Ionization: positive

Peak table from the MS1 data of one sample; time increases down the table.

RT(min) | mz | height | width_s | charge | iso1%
5.11 | 141.962 | 3.8e1 | 7 | - | -
5.12 | 177.050 | 1.6e1 | 4 | - | -
5.12 | 112.960 | 1.2e1 | 4 | - | -
5.13 | 143.957 | 9.1e0 | 6 | - | -
5.13 | 154.997 | 8.9e0 | 4 | - | -
5.13 | 789.200 | 8.0e0 | 4 | - | -
5.14 | 154.993 | 1.2e1 | 8 | - | -
5.15 | 803.215 | 2.7e1 | 4 | - | -
5.15 | 258.889 | 1.1e1 | 5 | - | -
5.16 | 594.268 | 2.3e1 | 4 | - | -
5.16 | 169.977 | 1.7e1 | 6 | - | -
5.16 | 100.010 | 6.1e0 | 4 | - | -
5.17 | 639.188 | 4.1e1 | 4 | - | -
5.17 | 110.017 | 1.7e1 | 16 | - | -
5.17 | 159.968 | 1.2e1 | 4 | - | -
5.18 | 336.187 | 2.0e1 | 4 | - | -
5.18 | 607.162 | 1.7e1 | 5 | - | -
5.18 | 102.093 | 4.1e0 | 2 | - | -
5.19 | 115.968 | 1.1e1 | 7 | - | -
5.20 | 111.977 | 1.1e1 | 3 | - | -
5.20 | 577.131 | 7.1e0 | 3 | - | -
5.21 | 433.115 | 3.4e1 | 6 | - | -
5.21 | 156.973 | 1.6e1 | 5 | - | -
5.21 | 404.162 | 6.2e0 | 3 | - | -
5.22 | 191.140 | 2.0e1 | 3 | - | -
5.22 | 327.124 | 1.2e1 | 2 | - | -
5.23 | 105.033 | 2.3e1 | 3 | - | -
5.25 | 892.170 | 2.6e1 | 5 | - | -
5.26 | 875.202 | 1.6e1 | 4 | - | -
5.26 | 787.231 | 7.1e0 | 8 | - | -
5.27 | 169.983 | 1.7e1 | 4 | - | -
5.28 | 114.969 | 1.3e1 | 7 | - | -
5.29 | 758.201 | 1.8e1 | 3 | - | -
5.29 | 509.120 | 1.7e1 | 5 | - | -
5.30 | 525.118 | 3.5e1 | 5 | 1 | 29
5.30 | 497.139 | 2.7e1 | 4 | - | -
5.30 | 541.112 | 1.4e1 | 4 | - | -
5.30 | 1038.700 | 1.3e1 | 4 | - | -
5.30 | 637.056 | 7.1e0 | 3 | - | -
5.30 | 498.677 | 7.1e0 | 3 | - | -
5.31 | 102.011 | 6.8e0 | 4 | - | -
5.33 | 149.945 | 6.1e0 | 5 | - | -
5.34 | 112.017 | 1.5e1 | 4 | - | -
5.34 | 993.285 | 8.6e0 | 3 | - | -
5.34 | 141.960 | 3.8e1 | 12 | - | -
5.35 | 149.138 | 2.1e1 | 3 | - | -
5.36 | 169.977 | 1.4e1 | 4 | - | -
5.36 | 303.891 | 5.1e0 | 2 | - | -
5.37 | 565.134 | 7.1e0 | 8 | - | -
5.37 | 151.037 | 6.1e0 | 4 | - | -
5.38 | 100.507 | 1.7e1 | 7 | - | -
5.38 | 655.186 | 8.1e0 | 4 | - | -
5.38 | 107.075 | 5.1e0 | 3 | - | -
5.39 | 110.017 | 1.8e1 | 6 | - | -
5.39 | 149.953 | 5.1e0 | 3 | - | -
5.40 | 158.006 | 2.3e1 | 15 | - | -
5.40 | 815.191 | 1.4e1 | 3 | - | -
5.40 | 156.967 | 1.4e1 | 4 | - | -
5.40 | 115.972 | 1.3e1 | 6 | - | -
5.40 | 208.947 | 6.1e0 | 4 | - | -
5.40 | 835.250 | 2.8e1 | 4 | - | -
5.40 | 126.955 | 4.1e0 | 4 | - | -
5.41 | 186.956 | 4.2e1 | 4 | - | -
5.41 | 114.964 | 1.1e1 | 8 | - | -
5.41 | 177.049 | 6.1e0 | 5 | - | -
5.42 | 130.009 | 1.3e1 | 10 | - | -
5.42 | 684.193 | 1.0e1 | 4 | - | -
5.42 | 817.169 | 5.1e0 | 4 | - | -
5.42 | 639.187 | 4.8e0 | 6 | - | -
5.42 | 176.973 | 4.1e0 | 3 | - | -
5.43 | 149.024 | 1.5e1 | 4 | - | -
5.43 | 117.964 | 8.1e0 | 5 | - | -
5.43 | 142.964 | 4.6e0 | 4 | - | -
5.44 | 116.973 | 3.0e0 | 4 | - | -
5.45 | 111.517 | 1.1e1 | 8 | - | -
5.47 | 110.019 | 1.8e1 | 5 | - | -
5.47 | 112.965 | 1.2e1 | 4 | - | -
5.47 | 143.958 | 1.1e1 | 4 | - | -
5.47 | 117.938 | 6.1e0 | 9 | - | -
5.48 | 509.136 | 1.8e1 | 5 | - | -
5.48 | 111.981 | 1.7e1 | 6 | - | -
5.49 | 115.964 | 1.4e1 | 6 | - | -
5.50 | 112.015 | 3.1e1 | 10 | - | -
5.50 | 741.210 | 1.8e1 | 6 | - | -
5.50 | 711.181 | 1.4e1 | 5 | - | -
5.51 | 154.987 | 1.6e1 | 5 | - | -
5.51 | 339.068 | 1.2e1 | 6 | - | -
5.52 | 158.001 | 2.4e1 | 7 | - | -
5.52 | 171.998 | 1.6e1 | 4 | - | -
5.52 | 747.216 | 1.0e1 | 2 | - | -
5.52 | 181.124 | 5.1e0 | 3 | - | -
5.53 | 714.193 | 1.9e1 | 4 | - | -
5.53 | 790.205 | 5.3e0 | 4 | - | -
5.54 | 141.957 | 3.6e1 | 13 | - | -
5.54 | 447.219 | 1.0e1 | 4 | - | -
5.55 | 672.179 | 1.0e1 | 3 | - | -
5.55 | 102.030 | 5.1e0 | 4 | - | -
5.56 | 835.253 | 3.5e1 | 3 | - | -
5.56 | 511.186 | 2.3e1 | 4 | - | -
5.56 | 117.938 | 1.8e1 | 5 | - | -
5.57 | 127.967 | 4.1e0 | 6 | - | -
5.58 | 130.007 | 9.1e0 | 5 | - | -
5.60 | 111.980 | 1.8e1 | 5 | - | -
5.60 | 154.995 | 1.4e1 | 2 | - | -
5.61 | 111.984 | 2.0e1 | 7 | - | -
5.62 | 339.094 | 4.1e0 | 5 | - | -
5.63 | 126.960 | 1.0e1 | 4 | - | -
5.64 | 493.128 | 3.7e1 | 3 | - | -
5.64 | 102.013 | 8.1e0 | 5 | - | -
5.65 | 804.244 | 2.3e1 | 3 | - | -
5.65 | 113.018 | 5.1e0 | 7 | - | -
5.66 | 721.222 | 1.2e1 | 4 | - | -
5.66 | 112.961 | 1.1e1 | 5 | - | -
5.67 | 154.993 | 1.9e1 | 3 | - | -
5.67 | 508.065 | 1.3e1 | 3 | - | -
5.67 | 100.008 | 4.1e0 | 5 | - | -
5.69 | 149.026 | 6.1e0 | 4 | - | -
5.70 | 110.018 | 1.8e1 | 20 | - | -
5.71 | 143.963 | 9.6e0 | 5 | - | -
5.72 | 711.180 | 1.3e1 | 3 | - | -
5.73 | 998.299 | 5.1e0 | 4 | - | -
5.74 | 171.992 | 1.3e1 | 7 | - | -
5.74 | 492.125 | 7.1e0 | 5 | - | -
5.76 | 182.976 | 1.3e1 | 3 | - | -
5.77 | 213.151 | 3.8e1 | 4 | - | -
5.77 | 141.960 | 3.5e1 | 10 | - | -
5.79 | 115.967 | 1.9e1 | 13 | - | -
5.79 | 613.302 | 1.3e1 | 2 | - | -
5.79 | 467.050 | 6.1e0 | 6 | - | -
5.79 | 126.959 | 4.1e0 | 5 | - | -
5.80 | 117.938 | 8.1e0 | 5 | - | -
5.83 | 219.099 | 2.2e1 | 3 | - | -
5.83 | 102.008 | 5.9e0 | 3 | - | -
5.83 | 125.973 | 5.1e0 | 3 | - | -
5.85 | 112.961 | 1.2e1 | 3 | - | -
5.86 | 236.935 | 6.1e0 | 7 | - | -
5.86 | 403.132 | 5.1e0 | 5 | - | -
5.87 | 159.966 | 1.5e1 | 10 | - | -
5.87 | 100.509 | 1.2e1 | 5 | - | -
5.89 | 139.037 | 3.9e1 | 3 | - | -
5.89 | 329.987 | 4.1e1 | 2 | - | -
5.90 | 439.174 | 1.0e1 | 5 | - | -
5.91 | 233.986 | 2.5e1 | 4 | - | -
5.91 | 130.012 | 1.0e1 | 9 | - | -
5.92 | 169.981 | 1.6e1 | 3 | - | -
5.93 | 158.005 | 1.8e1 | 5 | - | -
5.93 | 143.958 | 8.1e0 | 5 | - | -
5.94 | 111.524 | 7.1e0 | 7 | - | -
5.95 | 690.213 | 8.1e0 | 4 | - | -
5.96 | 138.976 | 7.1e0 | 2 | - | -
5.98 | 403.148 | 4.1e0 | 5 | - | -
5.99 | 452.255 | 7.1e0 | 3 | - | -
6.00 | 110.016 | 1.7e1 | 4 | - | -
6.00 | 745.201 | 1.5e1 | 2 | - | -
6.00 | 130.006 | 1.2e1 | 3 | - | -
6.01 | 859.227 | 4.1e0 | 5 | - | -
6.03 | 159.969 | 1.8e1 | 4 | - | -
6.03 | 241.879 | 9.1e0 | 5 | - | -
6.04 | 207.070 | 4.1e0 | 4 | - | -
6.05 | 632.169 | 9.1e0 | 3 | - | -
6.05 | 144.983 | 4.1e0 | 6 | - | -
6.05 | 171.989 | 1.3e1 | 4 | - | -
6.05 | 673.233 | 1.1e1 | 4 | - | -
6.06 | 660.199 | 1.8e1 | 4 | - | -
6.06 | 184.972 | 7.1e0 | 5 | - | -
6.06 | 187.958 | 5.1e0 | 8 | - | -
6.10 | 777.200 | 6.1e0 | 4 | - | -
6.11 | 629.145 | 2.3e1 | 4 | - | -
6.11 | 126.971 | 5.1e0 | 4 | - | -
6.11 | 691.216 | 1.4e1 | 3 | - | -
6.15 | 158.003 | 1.9e1 | 7 | - | -
6.16 | 111.979 | 2.1e1 | 6 | - | -
6.17 | 112.958 | 1.8e1 | 4 | - | -
6.17 | 145.930 | 1.5e1 | 4 | - | -
6.18 | 143.961 | 1.0e1 | 6 | - | -
6.18 | 113.015 | 9.1e0 | 8 | - | -
6.18 | 102.089 | 4.8e0 | 4 | - | -
6.19 | 114.960 | 9.1e0 | 4 | - | -
6.20 | 147.969 | 6.1e0 | 3 | - | -
6.21 | 102.014 | 1.2e1 | 4 | - | -
6.21 | 187.954 | 5.1e0 | 6 | - | -
6.22 | 111.983 | 2.1e1 | 8 | - | -
6.23 | 184.979 | 1.3e1 | 3 | - | -
6.23 | 111.522 | 1.1e1 | 5 | - | -
6.25 | 117.941 | 7.1e0 | 5 | - | -
6.25 | 143.038 | 7.1e0 | 4 | - | -
6.26 | 154.987 | 1.4e1 | 6 | - | -
6.27 | 112.960 | 1.5e1 | 6 | - | -
6.27 | 114.076 | 3.0e0 | 5 | - | -
6.27 | 139.991 | 1.5e1 | 4 | - | -
6.29 | 130.007 | 9.0e0 | 14 | - | -
6.29 | 112.515 | 5.1e0 | 5 | - | -
6.30 | 179.144 | 3.6e1 | 3 | - | -
6.30 | 169.976 | 2.4e1 | 4 | - | -
6.30 | 715.281 | 1.2e1 | 5 | - | -
6.31 | 301.254 | 3.1e1 | 5 | - | -
6.31 | 161.139 | 1.7e1 | 4 | - | -
6.33 | 714.292 | 2.3e1 | 4 | - | -
6.33 | 158.004 | 1.9e1 | 13 | - | -
6.33 | 156.968 | 1.7e1 | 4 | - | -
6.33 | 100.010 | 4.1e0 | 5 | - | -
6.33 | 457.111 | 1.7e1 | 4 | - | -
6.33 | 143.961 | 9.1e0 | 6 | - | -
6.34 | 258.892 | 1.1e1 | 5 | - | -
6.35 | 478.143 | 1.7e1 | 4 | - | -
6.35 | 169.985 | 1.4e1 | 6 | - | -
6.35 | 176.973 | 9.1e0 | 7 | - | -
6.35 | 442.282 | 9.1e0 | 2 | - | -
6.35 | 199.988 | 8.4e0 | 4 | - | -
6.36 | 478.149 | 1.8e1 | 4 | - | -
6.36 | 187.957 | 6.7e0 | 4 | - | -
6.37 | 141.962 | 4.3e1 | 18 | - | -
6.37 | 115.966 | 1.8e1 | 8 | - | -
6.38 | 100.509 | 1.5e1 | 9 | - | -
6.38 | 547.286 | 2.3e1 | 5 | - | -
6.41 | 110.020 | 2.3e1 | 39 | - | -
6.42 | 184.980 | 1.5e1 | 4 | - | -
6.42 | 208.945 | 6.1e0 | 6 | - | -
6.44 | 117.938 | 1.1e1 | 4 | - | -
6.44 | 112.965 | 9.1e0 | 4 | - | -
6.44 | 115.969 | 1.7e1 | 5 | - | -
6.44 | 111.521 | 1.3e1 | 6 | - | -
6.44 | 199.989 | 8.1e0 | 4 | - | -
6.47 | 139.993 | 1.1e1 | 5 | - | -
6.48 | 419.096 | 2.9e1 | 6 | - | -
6.48 | 405.115 | 1.8e1 | 4 | - | -
6.49 | 729.185 | 1.8e1 | 3 | - | -
6.49 | 171.992 | 1.1e1 | 4 | - | -
6.49 | 102.506 | 4.1e0 | 3 | - | -
6.49 | 117.933 | 7.1e0 | 4 | - | -
6.50 | 141.963 | 4.2e1 | 12 | - | -
6.50 | 149.957 | 7.1e0 | 8 | - | -
6.51 | 102.014 | 1.2e1 | 12 | - | -
6.52 | 169.978 | 1.9e1 | 5 | - | -
6.53 | 100.507 | 1.5e1 | 9 | - | -
6.55 | 275.900 | 4.1e0 | 5 | - | -
6.57 | 111.983 | 2.3e1 | 7 | - | -
6.57 | 102.033 | 5.1e0 | 6 | - | -
6.58 | 143.044 | 5.5e0 | 4 | - | -
6.59 | 171.996 | 1.4e1 | 3 | - | -
6.60 | 146.961 | 3.0e0 | 4 | - | -
6.61 | 112.520 | 5.1e0 | 3 | - | -
6.62 | 115.967 | 1.7e1 | 4 | - | -
6.62 | 171.992 | 1.1e1 | 3 | - | -
6.62 | 258.872 | 7.1e0 | 4 | - | -
6.64 | 141.958 | 4.1e1 | 12 | - | -
6.64 | 156.964 | 1.6e1 | 3 | - | -
6.64 | 189.091 | 4.1e0 | 3 | - | -
6.68 | 112.960 | 1.8e1 | 8 | - | -
6.68 | 100.510 | 1.7e1 | 10 | - | -
6.68 | 187.969 | 3.0e0 | 8 | - | -
6.69 | 149.951 | 1.0e1 | 5 | - | -
6.69 | 114.072 | 6.1e0 | 5 | - | -
6.71 | 145.929 | 1.7e1 | 7 | - | -
6.71 | 156.970 | 1.8e1 | 4 | - | -
6.71 | 100.955 | 3.0e0 | 5 | - | -
6.73 | 159.958 | 1.3e1 | 5 | - | -
6.74 | 114.967 | 1.3e1 | 5 | - | -
6.75 | 125.975 | 8.8e0 | 2 | - | -
6.77 | 821.251 | 4.1e0 | 5 | - | -
6.77 | 159.964 | 1.5e1 | 5 | - | -
6.78 | 100.505 | 1.5e1 | 6 | - | -
6.79 | 149.944 | 6.1e0 | 4 | - | -
6.80 | 117.935 | 9.0e0 | 5 | - | -
6.81 | 115.968 | 1.6e1 | 3 | - | -
6.81 | 124.958 | 6.1e0 | 5 | - | -
6.81 | 126.959 | 6.1e0 | 5 | - | -
6.82 | 112.519 | 5.4e0 | 6 | - | -
6.82 | 270.904 | 4.1e0 | 3 | - | -
6.82 | 114.972 | 1.4e1 | 4 | - | -
6.83 | 169.980 | 2.0e1 | 14 | - | -
6.83 | 102.012 | 6.8e0 | 6 | - | -
6.83 | 896.282 | 4.1e0 | 4 | - | -
6.83 | 137.954 | 3.0e0 | 3 | - | -
6.84 | 149.950 | 8.1e0 | 6 | - | -
6.84 | 100.013 | 6.9e0 | 4 | - | -
6.85 | 275.872 | 3.0e0 | 5 | - | -
6.86 | 101.004 | 3.0e0 | 4 | - | -
6.87 | 154.986 | 2.0e1 | 7 | - | -
6.88 | 158.006 | 1.6e1 | 3 | - | -
6.88 | 111.520 | 1.0e1 | 11 | - | -
6.88 | 112.959 | 1.1e1 | 5 | - | -
6.88 | 149.958 | 1.0e1 | 10 | - | -
6.89 | 171.997 | 1.3e1 | 5 | - | -
6.90 | 242.887 | 6.1e0 | 4 | - | -
6.91 | 138.959 | 3.0e0 | 4 | - | -
6.93 | 111.982 | 2.0e1 | 12 | - | -
6.93 | 130.007 | 1.2e1 | 7 | - | -
6.93 | 236.933 | 1.0e1 | 4 | - | -
6.93 | 101.007 | 3.0e0 | 5 | - | -
6.94 | 141.000 | 8.1e0 | 4 | - | -
6.94 | 147.964 | 4.1e0 | 6 | - | -
6.95 | 110.018 | 2.1e1 | 37 | - | -
6.96 | 115.967 | 1.8e1 | 14 | - | -
6.96 | 160.972 | 5.1e0 | 4 | - | -
6.97 | 182.973 | 1.9e1 | 5 | - | -
6.97 | 100.507 | 1.4e1 | 7 | - | -
6.97 | 179.989 | 3.0e0 | 5 | - | -
6.98 | 599.305 | 2.7e1 | 6 | - | -
6.98 | 159.964 | 1.4e1 | 3 | - | -
6.99 | 156.966 | 1.8e1 | 7 | - | -
6.99 | 154.994 | 1.8e1 | 5 | - | -
7.01 | 111.985 | 2.6e1 | 4 | - | -
7.01 | 117.938 | 1.3e1 | 5 | - | -
7.01 | 208.946 | 8.1e0 | 3 | - | -
7.01 | 545.268 | 4.1e0 | 2 | - | -
7.02 | 100.509 | 2.0e1 | 9 | - | -
7.02 | 114.018 | 3.0e0 | 4 | - | -
7.04 | 100.011 | 5.1e0 | 3 | - | -
7.05 | 111.980 | 2.3e1 | 10 | - | -
7.05 | 156.963 | 1.4e1 | 4 | - | -
7.05 | 241.885 | 1.2e1 | 3 | - | -
7.05 | 112.514 | 6.2e0 | 12 | - | -
7.06 | 143.954 | 1.1e1 | 4 | - | -
7.06 | 149.950 | 1.0e1 | 5 | - | -
7.06 | 126.959 | 7.1e0 | 6 | - | -
7.06 | 112.518 | 6.1e0 | 11 | - | -
7.07 | 715.068 | 7.1e0 | 6 | - | -
7.07 | 147.966 | 5.1e0 | 4 | - | -
7.08 | 182.975 | 1.3e1 | 3 | - | -
7.08 | 241.891 | 1.3e1 | 3 | - | -
7.08 | 129.951 | 8.1e0 | 2 | - | -
7.08 | 155.974 | 4.1e0 | 5 | - | -
7.11 | 154.989 | 1.3e1 | 4 | - | -
7.12 | 113.012 | 1.0e1 | 3 | - | -
7.13 | 367.185 | 3.5e1 | 3 | - | -
7.13 | 102.022 | 1.0e1 | 6 | - | -
7.13 | 908.282 | 9.1e0 | 4 | - | -
7.13 | 909.312 | 6.1e0 | 5 | - | -
7.14 | 257.191 | 4.3e1 | 6 | - | -
7.14 | 177.126 | 3.6e1 | 4 | - | -
7.14 | 346.256 | 3.6e1 | 6 | - | -
7.14 | 213.149 | 3.4e1 | 2 | - | -
7.14 | 301.072 | 2.3e1 | 4 | - | -
7.14 | 133.103 | 2.0e1 | 9 | - | -
7.14 | 214.153 | 1.1e1 | 3 | - | -
7.14 | 137.990 | 3.0e0 | 3 | - | -
7.15 | 353.218 | 1.5e1 | 5 | - | -
7.15 | 382.151 | 1.3e1 | 4 | - | -
7.15 | 195.589 | 5.4e0 | 5 | - | -
7.15 | 140.949 | 3.0e0 | 5 | - | -
7.15 | 764.292 | 8.1e0 | 5 | - | -
7.16 | 171.108 | 8.1e0 | 4 | - | -
7.17 | 498.159 | 1.3e1 | 6 | - | -
7.18 | 962.411 | 4.1e0 | 4 | - | -
7.19 | 115.963 | 1.7e1 | 4 | - | -
7.19 | 159.967 | 1.4e1 | 5 | - | -
7.19 | 145.936 | 1.3e1 | 6 | - | -
7.20 | 169.983 | 1.4e1 | 7 | - | -
7.20 | 111.520 | 1.3e1 | 15 | - | -
7.20 | 557.183 | 1.1e1 | 4 | - | -
7.20 | 144.955 | 3.0e0 | 5 | - | -
7.21 | 101.504 | 3.0e0 | 3 | - | -
7.22 | 110.019 | 2.5e1 | 8 | - | -
7.23 | 111.984 | 2.3e1 | 4 | - | -
7.23 | 114.974 | 1.3e1 | 7 | - | -
7.23 | 102.012 | 1.0e1 | 4 | - | -
7.23 | 258.886 | 9.1e0 | 6 | - | -
7.25 | 138.977 | 7.1e0 | 3 | - | -
7.26 | 100.511 | 1.9e1 | 4 | - | -
7.27 | 115.967 | 2.2e1 | 3 | - | -
7.27 | 127.966 | 7.1e0 | 4 | - | -
7.28 | 497.155 | 7.1e0 | 3 | - | -
7.28 | 151.105 | 3.0e0 | 5 | - | -
7.29 | 169.978 | 1.8e1 | 4 | - | -
7.30 | 158.004 | 2.1e1 | 13 | - | -
7.30 | 529.183 | 7.1e0 | 6 | - | -
7.30 | 130.011 | 6.1e0 | 4 | - | -
7.31 | 223.991 | 4.1e0 | 5 | - | -
7.31 | 160.955 | 3.0e0 | 4 | - | -
7.32 | 102.039 | 3.0e0 | 4 | - | -
7.33 | 137.994 | 5.1e0 | 5 | - | -
7.34 | 156.968 | 1.2e1 | 5 | - | -
7.34 | 529.183 | 7.1e0 | 6 | - | -
7.35 | 182.976 | 1.7e1 | 9 | - | -
7.37 | 143.963 | 1.6e1 | 4 | - | -
7.37 | 112.516 | 9.1e0 | 7 | - | -
7.37 | 130.004 | 1.2e1 | 5 | - | -
7.39 | 112.958 | 1.5e1 | 6 | - | -
7.39 | 101.069 | 4.1e0 | 10 | - | -
7.40 | 149.957 | 6.1e0 | 4 | - | -
7.42 | 111.982 | 2.3e1 | 15 | - | -
7.42 | 111.518 | 1.3e1 | 4 | - | -
7.42 | 155.973 | 7.1e0 | 5 | - | -
7.42 | 204.965 | 4.1e0 | 7 | - | -
7.42 | 151.948 | 3.0e0 | 2 | - | -
7.43 | 396.218 | 1.3e1 | 4 | - | -
7.44 | 169.977 | 1.7e1 | 3 | - | -
7.44 | 130.008 | 8.4e0 | 5 | - | -
7.45 | 159.966 | 1.6e1 | 13 | - | -
7.45 | 110.522 | 5.1e0 | 7 | - | -
7.47 | 110.018 | 2.5e1 | 13 | - | -
7.47 | 158.007 | 2.0e1 | 6 | - | -
7.47 | 156.967 | 1.8e1 | 4 | - | -
7.47 | 171.994 | 1.6e1 | 6 | - | -
7.48 | 153.978 | 9.5e0 | 3 | - | -
7.48 | 100.012 | 6.1e0 | 11 | - | -
7.50 | 184.980 | 1.4e1 | 4 | - | -
7.51 | 141.957 | 3.9e1 | 6 | - | -
7.51 | 139.989 | 1.6e1 | 9 | - | -
